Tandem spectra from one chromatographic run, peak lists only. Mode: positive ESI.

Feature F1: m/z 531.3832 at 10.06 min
122.0673   11%
124.1186   11%
171.1206   10%
185.9457   10%
193.9963   10%
200.0582   10%
258.8730   10%
279.0506   11%
300.1611   11%
318.9806   11%
321.0919   10%
322.0377   14%
349.1725   10%
361.0500   11%
383.3285   11%
386.0962   11%
399.1201   11%
403.3708   12%
404.1546   11%
421.0070   10%
423.8008   11%
430.3237   10%
453.3260   10%
480.2144   10%
491.2995   22%
493.3199   10%
499.2133   14%
531.3834   100%

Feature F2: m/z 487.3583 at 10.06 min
116.9783   8%
154.9460   8%
183.0450   9%
194.0018   9%
197.0463   9%
212.9291   8%
223.0406   9%
262.1270   8%
301.8980   9%
308.8922   10%
309.1790   8%
313.2765   17%
314.2824   11%
317.1881   9%
322.3663   10%
324.9048   9%
343.1040   11%
367.9273   10%
368.3474   8%
389.7888   10%
400.6613   10%
417.1528   10%
433.8194   8%
435.8779   9%
441.0998   9%
469.8258   8%
471.7388   8%
487.3587   100%

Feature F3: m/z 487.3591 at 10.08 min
157.1588   11%
170.9335   10%
224.9221   11%
229.0568   12%
246.0699   11%
272.9472   10%
282.9072   14%
297.9413   11%
309.0007   13%
310.0266   10%
313.2733   21%
317.7237   10%
319.1300   10%
327.1365   10%
344.1483   10%
353.0701   11%
358.2572   9%
375.7140   11%
382.1684   11%
387.0081   10%
389.0624   10%
412.2207   11%
417.1693   10%
420.9746   10%
430.6749   11%
445.2646   10%
447.2112   10%
487.3579   100%

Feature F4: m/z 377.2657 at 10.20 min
78.9279   13%
105.0717   13%
107.0850   23%
129.0671   13%
131.0029   41%
133.1001   15%
135.1145   13%
145.1001   21%
151.1494   12%
170.0732   14%
175.1115   12%
182.9965   19%
185.1323   12%
194.9926   12%
199.1471   19%
201.1631   13%
202.1070   14%
205.1515   14%
259.0299   12%
276.9798   13%
291.1639   19%
298.0064   13%
313.2045   16%
319.1975   27%
320.2026   12%
337.2146   15%
353.1783   12%
377.2667   100%

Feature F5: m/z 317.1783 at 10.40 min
95.0887   5%
97.9685   6%
110.9772   5%
111.9826   4%
116.0609   4%
131.0845   10%
139.0045   4%
145.0344   6%
145.1022   7%
159.1298   4%
168.0437   6%
177.0632   4%
179.0230   4%
197.0435   4%
203.0656   5%
213.1063   4%
225.0777   5%
231.0885   4%
239.0928   6%
245.1154   5%
259.1035   5%
264.0930   5%
265.1119   6%
278.2599   4%
285.1711   5%
297.1405   6%
315.1592   7%
317.1776   100%

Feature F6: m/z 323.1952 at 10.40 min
96.0057   44%
115.0810   56%
115.9795   58%
118.9193   47%
136.9320   50%
139.0032   53%
141.0192   55%
155.0376   49%
168.0961   56%
181.0525   53%
186.2271   100%
187.1308   57%
191.1763   62%
195.0705   49%
197.0491   49%
227.1019   56%
241.1560   55%
261.9208   50%
266.1248   45%
273.1509   50%
281.1190   54%
285.2652   55%
303.1863   62%
304.1880   64%
317.1822   77%
318.1884   47%
321.2590   49%
323.1967   85%

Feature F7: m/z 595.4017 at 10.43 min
301.2013   7%
317.1779   100%
318.1810   25%
319.1887   2%
335.1880   46%
336.1895   11%
337.1976   3%
341.1759   2%

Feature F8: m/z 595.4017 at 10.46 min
154.0282   3%
204.0641   2%
301.1975   4%
302.2023   2%
317.1782   100%
318.1815   20%
319.1876   4%
321.1759   3%
335.1885   40%
336.1933   10%
337.1903   2%
341.1802   3%
467.2729   4%
549.3499   2%

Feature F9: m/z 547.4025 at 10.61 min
293.1778   78%
294.1061   2%
294.1809   14%
295.1824   3%
297.1733   3%
311.1886   100%
312.1906   16%
313.1937   3%
329.1985   38%
330.2029   7%
334.2026   3%
414.2799   2%
477.2381   2%
545.3604   2%
545.4000   10%

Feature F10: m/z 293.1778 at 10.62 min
104.9999   10%
107.0903   10%
110.9743   24%
112.9961   10%
121.0316   11%
129.9913   12%
133.0304   10%
135.1157   11%
139.0971   9%
139.1135   10%
146.9846   10%
151.1348   11%
151.1519   10%
163.0766   11%
163.1465   9%
164.9551   9%
168.9978   10%
175.0220   12%
177.1771   10%
182.0877   11%
223.1021   9%
225.1069   10%
231.0976   10%
231.1248   9%
238.8771   9%
263.1711   10%
287.1778   11%
293.1782   100%

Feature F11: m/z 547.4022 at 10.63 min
293.1783   77%
294.1806   17%
295.1781   4%
311.1882   100%
312.1922   21%
313.1914   2%
329.1988   35%
330.2014   10%

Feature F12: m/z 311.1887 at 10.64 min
97.9656   9%
105.0712   9%
110.9752   16%
118.9778   9%
136.1134   9%
139.0243   8%
144.9719   8%
151.0809   8%
152.9986   8%
153.0203   8%
154.0010   8%
168.0453   9%
175.9975   9%
184.1749   12%
185.0110   14%
185.0376   8%
191.1102   8%
200.8499   8%
207.0344   10%
219.0714   8%
226.1862   8%
235.1328   8%
252.0751   10%
254.8698   9%
268.0958   9%
293.1772   79%
294.1786   19%
311.1876   100%

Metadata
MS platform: maXis
Preparation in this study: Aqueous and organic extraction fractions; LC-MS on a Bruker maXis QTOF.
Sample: run type: pooled QC
Project: Mouse dataset
MassIVE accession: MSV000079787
